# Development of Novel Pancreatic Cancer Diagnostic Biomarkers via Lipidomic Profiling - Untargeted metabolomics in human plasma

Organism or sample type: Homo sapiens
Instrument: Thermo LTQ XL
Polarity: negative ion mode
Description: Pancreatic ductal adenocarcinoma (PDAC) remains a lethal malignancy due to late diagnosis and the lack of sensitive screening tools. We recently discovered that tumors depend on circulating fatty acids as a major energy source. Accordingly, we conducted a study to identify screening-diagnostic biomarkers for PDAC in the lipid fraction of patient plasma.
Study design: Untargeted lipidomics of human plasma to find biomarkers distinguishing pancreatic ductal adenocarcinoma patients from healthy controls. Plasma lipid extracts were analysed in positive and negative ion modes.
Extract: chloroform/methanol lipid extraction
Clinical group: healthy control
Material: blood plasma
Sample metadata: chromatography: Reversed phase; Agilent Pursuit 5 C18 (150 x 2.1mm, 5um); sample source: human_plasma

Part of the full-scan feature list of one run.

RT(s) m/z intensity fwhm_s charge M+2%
429 115.7 1.0e4 14 - -
429 146.5 9.0e3 10 - -
432 802.6 1.7e5 13 1 13
437 233.2 9.2e3 7 - -
444 828.6 5.7e4 21 1 -
445 173.1 6.9e4 9 - -
445 187.1 4.1e4 10 - -
445 201.1 3.5e4 10 - -
445 145.1 2.9e4 10 - -
445 159.1 2.9e4 10 - -
445 215.2 2.7e4 12 - -
445 271.2 2.5e4 10 - -
445 285.2 2.3e4 13 - -
445 293.2 1.8e4 6 - -
445 229.2 3.6e4 10 - -
445 138.0 2.5e4 6 - -
445 131.1 1.8e4 10 - -
453 722.5 1.9e5 5 1 -
454 453.4 2.1e4 4 - -
459 113.0 9.4e5 9 - -
459 748.5 2.5e5 8 1 -
459 395.4 6.0e4 12 - -
459 381.4 6.4e4 11 - -
459 409.4 5.5e4 11 - -
459 423.4 4.7e4 12 - -
459 437.4 4.1e4 10 - -
459 327.3 3.6e4 14 - -
459 355.3 3.0e4 13 - -
459 369.3 2.9e4 5 - -
459 169.0 2.5e4 126 - -
460 299.3 4.1e4 14 - -
460 285.2 4.0e4 16 - -
460 313.3 3.8e4 13 - -
461 698.5 1.2e5 5 1 -
461 271.2 4.0e4 12 - -
461 344.0 3.0e4 8 - -
461 243.2 3.8e4 15 - -
461 257.2 3.8e4 21 - -
461 243.2 3.7e4 24 - -
461 341.3 3.5e4 13 - -
461 187.1 3.4e4 24 - -
461 173.1 3.4e4 4 - -
461 453.4 2.7e4 3 - -
464 293.2 1.8e4 7 - -
464 201.1 3.4e4 10 - -
465 173.1 6.4e4 5 - -
465 187.1 3.9e4 11 - -
465 215.2 2.6e4 11 - -
465 138.0 2.2e4 9 - -
469 775.6 5.2e4 7 1 -
471 778.6 2.2e4 7 - -
471 251.1 2.0e4 41 - -
471 239.1 1.7e4 42 - -
471 91.0 1.5e4 15 - -
472 878.6 1.6e4 6 - -
476 805.6 4.9e4 12 - -
479 804.6 1.1e5 12 - -
480 806.6 1.5e4 8 - -
487 854.6 5.0e4 9 1 -
490 201.1 2.7e4 37 - -
490 327.3 1.2e4 24 - -
494 250.1 1.2e5 106 - -
497 830.6 1.1e5 14 1 14
497 233.2 9.6e3 5 - -
509 243.2 4.2e4 8 - -
510 173.1 9.6e4 9 - -
510 229.2 4.9e4 11 - -
511 243.2 4.6e4 12 - -
511 215.2 4.0e4 11 - -
511 181.0 2.2e4 11 - -
512 201.1 5.1e4 19 - -
518 750.5 2.7e4 7 - -
524 856.6 3.0e4 11 - -
526 173.1 9.2e4 6 - -
527 243.2 3.5e4 6 - -
528 173.1 1.1e5 5 - -
528 215.2 4.1e4 17 - -
531 201.1 5.4e4 8 - -
533 293.2 2.5e4 48 - -
534 327.3 2.4e4 48 - -
534 341.3 2.0e4 48 - -
534 159.1 5.0e4 46 - -
534 215.2 4.6e4 9 - -
534 145.1 4.5e4 47 - -
535 173.1 1.2e5 19 - -
535 243.2 4.7e4 17 - -
535 187.1 3.6e4 47 - -
535 138.0 3.0e4 130 - -
535 131.1 2.7e4 49 - -
535 103.0 2.3e4 11 - -
542 803.6 4.4e4 10 1 -
552 829.6 2.3e4 19 - -
552 239.1 1.6e4 21 - -
552 251.1 1.3e4 12 - -
555 832.6 2.7e4 15 1 -
561 855.7 4.5e4 14 1 -
570 201.1 5.6e4 13 - -
576 229.2 6.9e4 66 - -
576 201.1 5.9e4 10 - -
576 215.2 5.2e4 11 - -
576 131.1 2.2e4 34 - -
580 187.1 7.4e4 68 - -
580 243.2 5.4e4 26 - -
580 313.3 3.3e4 67 - -
581 139.0 1.9e4 11 - -
590 215.2 4.7e4 6 - -
592 201.1 5.7e4 5 - -
592 169.0 2.2e4 7 - -
597 201.1 6.3e4 17 - -
597 243.2 5.7e4 23 - -
597 215.2 4.8e4 22 - -
599 341.3 2.5e4 47 - -
600 187.1 4.2e4 64 - -
601 139.0 2.1e4 14 - -
605 169.0 2.4e4 8 - -
614 139.0 2.8e4 19 - -
617 113.0 3.0e5 68 - -
617 173.1 1.1e5 48 - -
617 201.1 6.2e4 10 - -
617 257.2 5.7e4 68 - -
617 103.0 5.1e4 55 - -
617 271.2 4.4e4 68 - -
617 299.3 4.3e4 66 - -
617 285.2 4.2e4 66 - -
617 293.2 3.0e4 65 - -
617 327.3 2.9e4 68 - -
621 181.0 6.0e4 60 - -
621 249.0 4.2e4 21 - -
621 130.0 3.3e4 28 - -
623 175.0 3.0e4 42 - -
624 243.2 4.9e4 5 - -
628 159.1 3.7e4 11 - -
631 239.1 1.4e4 13 - -
636 831.7 3.7e4 15 1 -
637 858.7 3.0e4 16 - -
639 857.7 5.4e4 18 - -
650 215.2 4.1e4 31 - -
652 293.2 2.1e4 20 - -
652 341.3 2.1e4 11 - -
652 131.1 1.9e4 13 - -
653 243.2 4.0e4 9 - -
656 201.1 5.1e4 21 - -
664 666.6 3.2e4 11 - -
664 692.6 3.1e4 11 - -
670 682.6 3.0e4 9 - -
670 656.6 2.6e4 7 - -
675 169.0 2.5e4 80 - -
676 243.2 4.6e4 17 - -
683 201.1 5.4e4 21 - -
683 243.2 4.6e4 14 - -
683 215.2 4.2e4 19 - -
683 238.9 2.1e4 6 - -
688 139.0 2.3e4 20 - -
690 682.6 2.6e4 3 - -
700 201.1 5.5e4 7 - -
701 257.2 5.2e4 157 - -
701 215.2 4.7e4 18 - -
701 271.2 4.2e4 159 - -
701 299.3 3.5e4 155 - -
701 845.7 2.3e4 7 - -
702 327.3 2.6e4 48 - -
702 341.3 2.3e4 5 - -
713 187.1 4.0e4 146 - -
714 201.1 5.4e4 50 - -
714 243.2 5.2e4 66 - -
714 293.2 2.7e4 54 - -
729 670.6 4.1e4 11 - -
743 103.0 7.6e4 50 - -
743 249.0 6.3e4 48 - -
743 130.0 6.3e4 47 - -
743 159.0 4.5e4 95 - -
743 238.9 2.9e4 36 - -
743 139.0 2.8e4 53 - -
743 169.0 2.5e4 37 - -
743 105.0 2.4e4 31 - -
759 187.1 6.1e4 151 - -
759 201.1 5.6e4 4 - -
759 243.2 4.8e4 6 - -
759 215.2 4.6e4 46 - -
759 293.2 2.8e4 59 - -
759 327.3 2.7e4 37 - -
759 169.0 2.2e4 20 - -
762 201.1 5.7e4 8 - -
763 243.2 4.2e4 9 - -
765 859.7 3.6e4 14 - -
770 201.1 5.4e4 4 - -
770 215.2 4.7e4 14 - -
770 159.1 3.4e4 23 - -
775 201.1 4.8e4 4 - -
775 215.2 4.2e4 4 - -
781 201.1 5.2e4 5 - -
781 243.2 4.9e4 77 - -
781 215.2 4.4e4 26 - -
781 285.2 4.2e4 155 - -
781 313.3 3.0e4 149 - -
783 229.2 6.9e4 157 - -
783 201.1 5.8e4 19 - -
783 341.3 2.6e4 4 - -
786 169.0 2.5e4 12 - -
796 187.1 3.9e4 16 - -
